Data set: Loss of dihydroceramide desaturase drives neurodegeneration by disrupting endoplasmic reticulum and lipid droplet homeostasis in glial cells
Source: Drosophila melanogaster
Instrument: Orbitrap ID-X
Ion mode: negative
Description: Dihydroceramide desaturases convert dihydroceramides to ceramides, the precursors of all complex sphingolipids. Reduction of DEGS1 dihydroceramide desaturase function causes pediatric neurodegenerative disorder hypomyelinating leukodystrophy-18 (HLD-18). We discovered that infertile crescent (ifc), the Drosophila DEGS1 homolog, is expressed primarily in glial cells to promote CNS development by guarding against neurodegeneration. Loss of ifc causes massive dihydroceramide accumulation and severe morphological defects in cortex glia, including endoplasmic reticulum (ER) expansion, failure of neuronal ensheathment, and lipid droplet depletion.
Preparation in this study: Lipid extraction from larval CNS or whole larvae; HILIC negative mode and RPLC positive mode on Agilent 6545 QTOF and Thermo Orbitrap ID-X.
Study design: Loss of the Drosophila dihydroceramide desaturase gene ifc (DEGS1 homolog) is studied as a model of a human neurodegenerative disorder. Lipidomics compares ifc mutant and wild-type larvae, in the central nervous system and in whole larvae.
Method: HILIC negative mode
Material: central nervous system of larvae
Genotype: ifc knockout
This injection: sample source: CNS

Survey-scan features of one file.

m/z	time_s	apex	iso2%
94.981	17	3.5e5	-
116.928	17	4.9e4	-
126.905	17	4.2e4	-
112.985	18	4.8e4	-
135.945	20	5.2e4	-
93.009	22	1.0e5	-
88.040	22	3.6e4	-
99.020	24	3.8e4	13
97.041	24	3.6e4	7
137.940	30	3.1e4	-
83.025	32	5.4e4	4
91.030	32	4.6e4	-
91.022	33	1.2e5	-
97.041	37	3.8e4	-
114.936	37	3.4e4	-
671.448	45	1.1e5	-
684.957	45	7.5e4	-
68.014	45	4.2e4	-
93.009	46	1.3e5	-
697.463	46	5.0e4	-
332.174	46	4.9e4	-
88.040	46	4.8e4	-
309.174	46	3.9e4	-
91.021	46	3.5e4	-
311.169	48	1.9e6	4
325.184	48	1.8e6	3
339.200	48	9.9e5	3
265.148	48	9.5e5	3
248.080	48	9.3e5	-
297.153	48	6.6e5	5
321.174	48	5.4e5	-
94.981	48	4.3e5	-
473.283	48	2.2e5	-
241.072	48	2.2e5	-
299.259	48	1.3e5	-
392.761	48	1.2e5	-
305.179	48	1.1e5	-
249.078	48	9.0e4	-
255.088	48	8.2e4	-
137.940	48	5.8e4	-
